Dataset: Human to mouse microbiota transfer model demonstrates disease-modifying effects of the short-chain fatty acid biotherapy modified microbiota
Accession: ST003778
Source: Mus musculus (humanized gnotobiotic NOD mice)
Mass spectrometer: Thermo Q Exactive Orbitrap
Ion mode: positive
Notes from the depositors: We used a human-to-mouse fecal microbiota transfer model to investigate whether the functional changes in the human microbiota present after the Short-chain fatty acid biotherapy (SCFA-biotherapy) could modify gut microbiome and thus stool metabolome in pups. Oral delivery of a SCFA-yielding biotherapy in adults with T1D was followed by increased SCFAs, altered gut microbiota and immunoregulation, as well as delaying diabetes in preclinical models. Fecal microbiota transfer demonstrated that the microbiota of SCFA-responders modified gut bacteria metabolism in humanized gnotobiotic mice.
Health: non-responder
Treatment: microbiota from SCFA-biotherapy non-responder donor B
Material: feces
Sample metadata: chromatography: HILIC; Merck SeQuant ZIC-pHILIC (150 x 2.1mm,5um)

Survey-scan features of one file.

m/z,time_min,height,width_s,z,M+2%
160.1449,18.85,1.9e6,27,-,-
293.1713,18.88,4.0e6,39,-,-
228.1800,18.88,1.3e6,182,-,-
118.0865,18.91,2.1e6,98,-,-
143.1183,18.91,2.0e6,31,-,-
279.1709,18.91,1.7e6,25,-,-
260.1556,18.91,1.5e6,40,-,-
290.1390,18.91,1.4e6,54,-,-
356.2269,18.92,2.0e6,31,1,-
292.2025,18.92,1.2e6,29,-,-
126.0916,18.94,1.3e6,28,-,-
266.1868,18.97,4.7e6,43,1,-
309.1451,18.97,2.9e6,34,1,-
116.0709,18.99,3.0e6,39,-,-
193.1343,18.99,2.2e6,50,1,-
241.1553,19.00,4.4e6,56,-,-
281.1865,19.00,3.5e6,30,-,-
352.1796,19.05,3.0e6,20,-,-
137.1077,19.05,1.5e6,37,-,-
311.1971,19.14,2.9e6,30,1,-
296.1346,19.16,1.8e6,59,-,-
383.1239,19.23,1.5e6,18,1,-
434.2289,19.25,1.8e6,26,-,-
231.1820,19.27,2.1e6,23,-,-
377.1734,19.27,1.6e6,37,-,-
345.2023,19.33,3.5e6,29,1,-
188.1763,19.33,2.7e6,328,-,-
388.2078,19.33,2.6e6,25,1,-
349.1760,19.33,1.6e6,45,-,-
157.1340,19.34,1.8e6,29,-,-
351.1557,19.34,1.3e6,38,-,-
206.1523,19.34,1.3e6,25,2,-
234.0776,19.36,3.1e6,118,-,-
234.1341,19.38,2.4e6,47,-,-
223.1447,19.38,2.1e6,70,-,-
452.2003,19.38,1.5e6,24,1,-
182.1029,19.39,2.5e6,74,-,-
205.1552,19.39,1.6e6,23,-,-
270.1817,19.41,2.1e6,33,-,-
250.1654,19.44,3.4e6,32,-,-
161.1289,19.50,2.8e6,33,-,-
354.1553,19.52,1.6e6,45,-,-
167.1183,19.55,2.7e6,32,-,-
359.1970,19.56,1.8e6,31,-,-
236.1498,19.61,5.9e6,23,-,-
398.2031,19.64,3.0e6,61,1,-
296.1972,19.71,1.8e6,51,-,-
339.1549,19.74,2.1e6,75,-,-
345.1816,19.74,1.8e6,30,-,-
273.1567,19.74,1.5e6,17,-,-
409.1970,19.75,5.2e6,36,1,10
454.3476,19.75,4.6e6,300,1,-
374.2368,19.75,1.3e6,130,-,-
213.1353,19.77,1.8e6,25,-,-
234.1098,19.78,3.1e6,23,1,-
280.1397,19.78,2.6e6,34,-,-
265.1547,19.78,1.7e6,42,-,-
309.1812,19.78,1.6e6,44,-,-
271.1655,19.80,2.9e6,66,-,-
238.1643,19.83,3.5e6,37,1,-
148.0971,19.85,3.7e6,93,-,-
237.1242,19.85,1.5e6,31,-,-
196.1169,19.85,1.3e6,26,-,-
338.2078,19.88,1.8e6,51,-,-
368.2180,19.88,1.2e6,56,-,-
136.0971,19.89,2.1e6,34,-,-
274.1405,19.91,2.6e6,27,-,-
260.1972,19.93,2.6e6,18,-,-
157.5972,19.96,1.3e6,21,-,-
428.2148,19.97,3.4e6,27,1,-
308.1973,19.99,2.4e6,32,1,-
284.1974,19.99,1.6e6,23,-,-
144.6181,20.00,6.2e6,17,-,-
207.1134,20.00,4.0e6,28,-,-
147.1131,20.00,2.9e6,24,-,-
288.2286,20.00,2.7e6,18,-,-
228.1697,20.00,1.7e6,17,-,-
288.1710,20.02,1.8e6,36,-,-
425.2142,20.02,1.7e6,64,-,-
305.1711,20.02,1.3e6,26,-,-
302.1868,20.02,1.2e6,36,-,-
228.1435,20.08,3.7e6,50,-,-
326.2080,20.08,1.5e6,34,-,-
271.0930,20.08,1.4e6,148,-,-
329.1705,20.10,2.7e6,57,-,-
454.2194,20.10,1.4e6,24,-,-
324.1448,20.10,1.3e6,85,-,-
373.2338,20.12,5.6e6,475,-,-
260.1494,20.12,5.5e6,41,-,-
206.1393,20.12,4.7e6,27,-,-
357.1790,20.12,3.6e6,18,1,-
267.1345,20.12,2.2e6,26,1,-
257.1615,20.12,1.3e6,19,-,-
334.2129,20.12,1.2e6,32,-,-
318.1816,20.12,1.2e6,45,-,-
393.2248,20.13,3.9e6,40,-,-
256.1660,20.13,3.0e6,26,-,-
292.1873,20.13,1.6e6,15,-,-
349.1955,20.15,1.4e6,25,-,-
137.6102,20.16,2.3e6,14,-,-
339.1910,20.16,1.3e6,48,-,-
137.1076,20.18,2.1e6,37,-,-
179.0926,20.18,1.8e6,16,-,-
246.1345,20.18,1.7e6,26,-,-
296.1495,20.18,1.6e6,34,-,-
342.1392,20.19,1.3e6,42,-,-
449.2402,20.21,2.6e6,22,-,-
537.2450,20.21,1.7e6,15,1,-
348.1924,20.23,5.5e6,24,-,-
380.1820,20.23,5.1e6,23,1,-
303.1677,20.23,2.5e6,13,-,-
374.2038,20.23,1.7e6,20,-,-
139.0182,20.24,3.6e6,550,-,-
215.6555,20.24,3.0e6,13,2,-
393.1694,20.26,5.7e6,21,-,-
465.2715,20.26,5.4e6,14,1,-
336.1923,20.26,2.7e6,25,-,-
227.1500,20.27,1.2e6,29,-,-
394.1980,20.27,1.2e6,25,-,-
263.1609,20.29,1.8e6,26,-,-
254.6481,20.30,1.7e6,18,-,-
258.1338,20.30,1.6e6,36,-,-
306.1816,20.30,1.4e6,39,-,-
282.1817,20.32,5.1e6,28,-,-
264.1713,20.32,2.9e6,30,-,-
337.1760,20.32,1.9e6,34,-,-
128.9538,20.32,1.2e6,107,-,-
286.1768,20.34,1.5e6,22,-,-
346.2091,20.34,1.4e6,17,-,-
392.2183,20.35,3.8e6,20,-,-
367.1861,20.35,2.4e6,23,-,-
270.1338,20.35,1.3e6,27,-,-
155.1183,20.37,1.6e6,21,-,-
326.1708,20.37,1.5e6,15,-,-
299.1428,20.38,1.5e6,18,-,-
272.1973,20.38,1.4e6,43,-,-
179.1184,20.40,2.2e6,75,-,-
280.1659,20.41,3.1e6,19,-,-
338.1462,20.41,2.4e6,24,-,-
312.1918,20.43,4.5e6,22,1,-
445.2419,20.45,2.6e6,14,1,-
301.1761,20.45,2.2e6,37,-,-
391.2344,20.45,2.2e6,25,-,-
424.2084,20.45,1.6e6,29,-,-
322.1766,20.46,2.5e6,48,2,-
366.2019,20.46,2.2e6,26,-,-
418.2196,20.46,1.9e6,18,-,-
292.1520,20.48,1.4e6,20,-,-
151.6259,20.49,4.6e6,14,2,-
356.1821,20.49,4.0e6,23,1,-
149.1077,20.49,1.8e6,44,-,-
412.2084,20.51,1.5e6,36,-,-
421.2450,20.51,1.3e6,18,-,-
242.1504,20.51,1.3e6,16,-,-
373.1734,20.52,2.7e6,39,-,-
295.1657,20.52,2.2e6,42,-,-
395.2022,20.52,1.5e6,47,-,-
340.1876,20.54,2.7e6,22,-,-
296.1615,20.54,2.1e6,17,-,-
276.1708,20.54,1.5e6,29,-,-
327.1915,20.56,6.0e6,16,1,-
217.1552,20.56,2.6e6,13,-,-
325.1761,20.56,2.3e6,34,-,-
398.2272,20.56,2.1e6,19,1,-
384.2125,20.57,4.7e6,27,-,-
428.2135,20.57,3.9e6,14,-,-
294.6774,20.57,1.6e6,10,-,-
396.2134,20.57,1.2e6,11,-,-
437.2037,20.59,5.9e6,13,1,8
383.2288,20.60,3.4e6,12,-,-
576.2562,20.60,1.4e6,16,-,-
201.1239,20.62,3.0e6,27,-,-
355.1864,20.62,2.7e6,50,-,-
359.1633,20.62,2.2e6,18,-,-
451.2558,20.62,2.1e6,12,-,-
357.2497,20.62,1.8e6,14,-,-
402.2356,20.62,1.6e6,18,-,-
404.2511,20.63,1.9e6,17,-,-
331.1861,20.63,1.4e6,37,-,-
377.2189,20.65,4.1e6,13,-,-
251.1395,20.65,3.2e6,17,1,-
202.6295,20.65,1.4e6,14,-,-
153.1026,20.67,4.5e6,21,-,-
407.2293,20.67,3.6e6,15,-,-
293.1608,20.67,2.7e6,20,-,-
218.1393,20.67,1.6e6,70,-,-
481.2149,20.68,1.6e6,22,-,-
316.1869,20.68,1.5e6,14,-,-
335.1608,20.68,1.3e6,23,-,-
298.1758,20.70,6.1e6,15,1,-
302.1715,20.70,3.4e6,15,1,-
288.1643,20.70,1.7e6,15,-,-
332.1696,20.71,2.2e6,23,-,-
243.1705,20.71,1.6e6,20,-,-
281.1501,20.73,2.8e6,22,1,-
409.2446,20.73,1.2e6,14,-,-
408.2341,20.73,1.2e6,23,-,-
401.2517,20.74,4.4e6,11,1,-
324.1918,20.74,2.9e6,32,-,-
310.1761,20.74,2.7e6,36,-,-
232.0974,20.74,2.1e6,53,-,-
333.1784,20.74,1.6e6,24,-,-
372.2129,20.76,5.2e6,26,-,-
371.1815,20.76,3.3e6,52,-,-
250.1556,20.76,3.0e6,18,1,-
316.1613,20.76,2.7e6,26,-,-
116.1072,20.76,2.5e6,21,-,-
369.1656,20.76,1.7e6,27,-,-
353.1708,20.76,1.7e6,19,-,-
361.1752,20.76,1.5e6,15,-,-
401.1906,20.76,1.3e6,21,-,-
326.1716,20.78,1.5e6,17,-,-
416.2069,20.79,6.1e6,28,1,-
411.2356,20.79,3.4e6,13,1,-
278.1868,20.79,1.5e6,18,-,-
383.1810,20.79,1.3e6,24,-,-
273.1280,20.79,1.2e6,14,-,-
100.0758,20.81,1.2e6,31,-,-
156.1500,20.81,1.2e6,59,-,-
117.1024,20.82,1.9e6,20,-,-
357.2250,20.84,4.8e6,11,-,-
249.1451,20.85,1.5e6,18,-,-
287.6696,20.87,4.5e6,17,-,-
200.1400,20.87,2.1e6,22,-,-
381.1653,20.88,1.7e6,32,-,-
401.2412,20.90,2.8e6,8,-,-
413.2517,20.90,2.1e6,16,-,-
355.2340,20.90,1.3e6,15,-,-
393.1930,20.90,1.3e6,19,-,-
102.0915,20.90,1.2e6,29,-,-
123.0919,20.92,5.4e6,33,-,-
399.1749,20.92,3.4e6,41,-,-
402.2222,20.92,2.5e6,11,-,-
431.2621,20.92,2.1e6,11,-,-
324.1635,20.92,1.5e6,12,-,-
283.1657,20.93,5.7e6,31,-,-
370.1977,20.93,2.8e6,26,1,-
165.1027,20.93,2.3e6,48,-,-
336.1737,20.93,1.2e6,22,-,-
346.1970,20.93,1.2e6,16,-,-
370.1334,20.95,3.4e6,12,1,-
527.2355,20.95,2.5e6,13,-,-
255.6559,20.95,2.5e6,13,-,-
314.1603,20.95,1.5e6,19,-,-
216.1348,20.95,1.5e6,13,-,-
301.1879,20.95,1.5e6,16,-,-
457.2668,20.95,1.2e6,10,-,-
385.1970,20.96,1.3e6,51,-,-
280.1662,20.98,3.4e6,16,-,-
527.2730,20.98,1.8e6,13,-,-
272.1612,20.98,1.6e6,18,-,-
387.2344,20.98,1.2e6,10,-,-
352.1870,20.99,4.6e6,26,1,-
471.2201,20.99,3.5e6,15,1,-
449.2625,20.99,1.3e6,14,-,-
362.2041,21.01,4.9e6,14,-,-
444.2343,21.01,2.1e6,10,1,-
455.2435,21.01,2.0e6,13,-,-
464.2362,21.01,1.9e6,13,-,-
403.2073,21.01,1.8e6,21,-,-
442.2191,21.01,1.8e6,19,-,-
391.2149,21.01,1.7e6,13,-,-
263.1394,21.01,1.6e6,29,-,-
428.2069,21.01,1.6e6,14,-,-
443.2509,21.01,1.2e6,16,-,-
359.2012,21.02,2.2e6,26,-,-
291.1559,21.02,1.7e6,24,-,-
327.2037,21.02,1.6e6,10,-,-
228.1708,21.02,1.6e6,21,-,-
284.1608,21.02,1.2e6,30,-,-
373.1973,21.04,6.2e6,15,-,-
429.2462,21.04,4.0e6,18,1,-
244.1545,21.06,1.6e6,21,-,-
118.0865,21.06,1.3e6,32,-,-
297.1449,21.07,4.9e6,25,1,-
384.2268,21.07,4.5e6,18,-,-
262.1555,21.07,3.6e6,21,-,-
254.6479,21.07,1.4e6,17,-,-
224.1309,21.09,3.9e6,15,2,-
325.1887,21.10,2.8e6,16,-,-
309.1665,21.10,2.6e6,20,-,-
286.1486,21.10,1.2e6,30,-,-
288.1640,21.12,3.9e6,19,-,-
426.2007,21.13,1.6e6,17,-,-
209.1291,21.15,5.8e6,23,-,-
340.1874,21.15,5.2e6,15,1,-
351.2510,21.15,1.3e6,49,-,-
308.1612,21.15,1.3e6,15,-,-
286.6616,21.16,1.6e6,16,-,-
433.2183,21.16,1.3e6,15,-,-
327.1554,21.18,4.4e6,37,-,-
244.1652,21.18,2.5e6,16,-,-
265.1188,21.18,1.6e6,10,-,-
110.0603,21.18,1.2e6,9,-,-
366.1857,21.20,5.4e6,21,-,-
374.1927,21.20,4.9e6,14,1,-
386.1923,21.20,3.0e6,16,-,-
317.0976,21.20,2.6e6,16,-,-
387.1764,21.20,2.5e6,39,-,-
130.0865,21.20,2.3e6,23,-,-
338.1716,21.20,1.5e6,17,-,-
409.1640,21.20,1.2e6,20,-,-
368.1818,21.21,4.2e6,16,-,-
166.1078,21.21,3.0e6,25,-,-
204.1348,21.21,1.8e6,23,-,-
155.1183,21.21,1.3e6,31,-,-
136.0971,21.23,5.5e6,30,-,-
106.0864,21.23,3.9e6,22,-,-
375.1754,21.23,3.8e6,46,-,-
306.1653,21.23,3.3e6,17,-,-
147.1132,21.23,2.4e6,20,-,-
324.1564,21.23,2.3e6,17,1,-
296.1609,21.26,3.1e6,18,-,-
377.1924,21.26,2.4e6,35,-,-
134.1179,21.26,2.0e6,20,-,-
228.1236,21.26,1.8e6,18,-,-
384.1950,21.26,1.4e6,18,-,-
480.2309,21.26,1.4e6,14,-,-
437.2249,21.27,4.8e6,20,1,-
425.1917,21.27,4.0e6,23,-,-
221.1501,21.27,1.7e6,11,-,-
347.1943,21.29,4.7e6,21,1,-
404.2027,21.29,2.4e6,12,1,-
429.1874,21.29,1.2e6,26,-,-
252.1345,21.30,3.2e6,13,-,-
442.1995,21.34,2.6e6,12,1,-
256.1385,21.34,1.7e6,38,-,-
495.2194,21.34,1.6e6,22,-,-
275.1509,21.35,2.3e6,23,-,-
315.1745,21.35,2.1e6,11,-,-
416.1545,21.37,5.8e6,18,1,-
359.1816,21.37,5.0e6,51,-,-
202.1444,21.37,3.7e6,24,-,-
357.1656,21.37,2.5e6,30,-,-
191.1396,21.37,2.2e6,11,-,-
405.1872,21.37,2.0e6,26,-,-
331.1497,21.38,3.7e6,17,1,-
279.1551,21.38,2.7e6,26,-,-
260.1973,21.38,1.8e6,20,-,-
188.1399,21.38,1.6e6,18,-,-
272.1495,21.38,1.4e6,51,-,-
333.1242,21.38,1.4e6,10,-,-
437.1400,21.40,4.1e6,16,-,-
214.1553,21.40,1.7e6,15,-,-
97.9915,21.41,4.7e6,188,-,-
407.2027,21.41,2.6e6,15,-,-
229.1549,21.41,1.8e6,14,-,-
141.0512,21.41,1.3e6,373,-,-
436.1436,21.41,1.3e6,10,-,-
133.0974,21.43,5.7e6,12,-,-
454.2037,21.43,2.3e6,38,-,-
359.1619,21.43,2.2e6,18,-,-
116.0708,21.45,3.8e6,13,-,-
236.1763,21.45,3.5e6,24,-,-
415.1716,21.46,5.1e6,29,-,-
330.1752,21.46,3.8e6,23,-,-
465.2092,21.46,3.4e6,23,-,-
259.1407,21.46,3.1e6,17,-,-
229.1663,21.46,2.7e6,16,-,-
341.1346,21.46,1.5e6,15,-,-
327.2031,21.48,3.1e6,19,-,-
132.1022,21.48,2.9e6,21,-,-
198.1325,21.48,1.3e6,22,-,-
389.1925,21.49,4.7e6,16,-,-
195.1135,21.49,3.0e6,29,-,-
141.1138,21.49,1.7e6,59,-,-
257.1614,21.49,1.3e6,18,-,-
282.1562,21.51,3.3e6,22,-,-
303.2020,21.51,1.2e6,14,-,-
237.1239,21.52,2.0e6,24,-,-
240.1234,21.52,1.3e6,18,-,-
303.1843,21.54,1.9e6,12,-,-
363.1528,21.54,1.7e6,16,-,-
390.1886,21.55,2.5e6,11,-,-
307.1490,21.55,1.6e6,11,-,-
315.6535,21.57,2.0e6,9,2,-
345.1660,21.58,5.8e6,24,-,-
393.1876,21.58,3.8e6,17,-,-
330.1552,21.58,2.9e6,28,-,-
259.1766,21.58,1.4e6,16,-,-
385.1609,21.58,1.2e6,39,-,-
329.1521,21.60,5.6e6,16,-,-
238.1358,21.60,3.6e6,12,2,-
311.1414,21.60,2.9e6,13,-,-
226.1276,21.60,2.0e6,18,-,-
328.1557,21.60,1.8e6,16,-,-
325.1396,21.60,1.8e6,35,-,-
419.2150,21.60,1.6e6,19,-,-
280.1290,21.60,1.6e6,29,-,-
264.1445,21.60,1.4e6,45,-,-
192.6164,21.62,1.6e6,14,-,-
274.1398,21.63,5.6e6,34,1,9
421.1828,21.63,1.3e6,11,-,-
122.0813,21.65,5.1e6,24,1,-
408.1314,21.65,2.1e6,15,-,-
343.1985,21.66,5.6e6,17,-,-
164.1286,21.66,4.5e6,19,-,-
406.1332,21.66,2.5e6,17,-,-
448.2086,21.66,1.7e6,44,-,-
273.1564,21.66,1.3e6,11,-,-
